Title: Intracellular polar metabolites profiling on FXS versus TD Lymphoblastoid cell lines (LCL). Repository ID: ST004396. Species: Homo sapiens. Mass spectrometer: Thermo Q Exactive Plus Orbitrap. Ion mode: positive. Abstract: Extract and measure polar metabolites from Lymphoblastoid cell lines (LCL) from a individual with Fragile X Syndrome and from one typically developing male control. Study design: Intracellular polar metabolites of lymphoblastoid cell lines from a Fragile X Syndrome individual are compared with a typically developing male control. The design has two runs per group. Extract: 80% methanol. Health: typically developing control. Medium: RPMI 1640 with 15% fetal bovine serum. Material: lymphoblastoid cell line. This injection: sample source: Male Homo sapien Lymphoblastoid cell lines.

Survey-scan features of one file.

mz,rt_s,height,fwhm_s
160.097,168,1.0e5,20
110.060,168,8.8e4,33
222.112,168,5.4e4,61
137.071,168,4.8e4,16
284.295,168,4.1e4,13
124.112,168,3.5e4,7
556.442,170,4.9e4,80
295.227,170,2.9e4,13
224.128,170,2.9e4,12
168.138,171,5.3e4,89
155.107,171,3.8e4,22
206.139,173,2.7e5,19
242.284,173,4.1e4,20
415.211,173,4.1e4,19
293.295,173,3.9e4,13
291.120,173,3.9e4,23
342.337,174,2.5e5,9
370.368,174,7.6e4,38
173.078,174,7.2e4,46
119.126,174,7.2e4,19
190.144,174,6.9e4,32
202.108,174,6.5e4,23
233.078,174,5.0e4,13
432.280,174,4.1e4,13
424.363,174,4.1e4,16
238.165,174,4.0e4,29
156.158,174,3.5e4,9
245.149,174,3.3e4,38
212.106,174,3.3e4,6
141.091,174,3.1e4,16
398.266,176,1.4e5,26
206.025,176,1.2e5,15
190.050,176,1.1e5,39
213.139,176,4.8e4,10
358.207,176,4.0e4,15
360.311,176,3.6e4,25
200.201,176,3.3e4,12
204.123,176,3.2e4,10
188.093,177,1.6e5,12
400.264,177,4.4e4,15
213.123,177,4.4e4,93
136.076,177,3.9e4,13
72.045,177,3.2e4,20
298.097,178,2.0e5,22
142.159,178,8.1e4,70
212.032,178,6.5e4,20
121.105,178,3.9e4,15
220.040,178,3.8e4,9
201.164,178,3.5e4,13
125.082,178,3.3e4,15
229.155,178,3.0e4,7
232.124,180,5.2e4,33
128.144,180,5.1e4,91
195.005,180,4.9e4,6
286.238,180,4.8e4,93
850.785,180,3.8e4,14
101.060,180,3.3e4,13
192.069,181,2.2e5,22
237.164,181,5.8e4,99
132.089,181,4.0e4,15
105.034,181,3.7e4,13
848.769,181,3.4e4,16
279.101,181,2.7e4,13
284.331,183,6.6e4,45
208.154,184,2.8e5,22
163.087,184,7.7e4,16
220.133,184,5.6e4,94
307.134,184,4.9e4,13
106.053,184,4.1e4,52
131.082,184,4.1e4,12
185.129,184,3.0e4,7
144.066,186,1.4e5,29
314.181,186,7.3e4,45
376.305,186,5.7e4,41
132.121,186,5.0e4,58
172.170,186,4.7e4,80
126.103,186,3.1e4,7
121.101,186,2.8e4,15
355.063,187,1.3e5,12
105.045,187,3.9e4,20
133.097,187,3.9e4,13
79.022,189,9.6e4,12
89.071,189,7.4e4,28
101.116,189,5.7e4,94
225.196,189,5.0e4,20
217.064,189,4.9e4,25
365.207,189,3.8e4,44
124.053,190,1.0e5,13
80.050,190,7.7e4,38
86.094,190,4.9e4,12
260.186,190,3.8e4,15
162.091,190,3.8e4,22
436.342,190,3.4e4,33
161.111,190,3.3e4,16
428.275,192,8.2e4,96
284.295,192,4.3e4,52
105.074,192,3.8e4,29
112.040,192,3.5e4,52
123.052,193,8.6e4,4
146.081,193,7.6e4,99
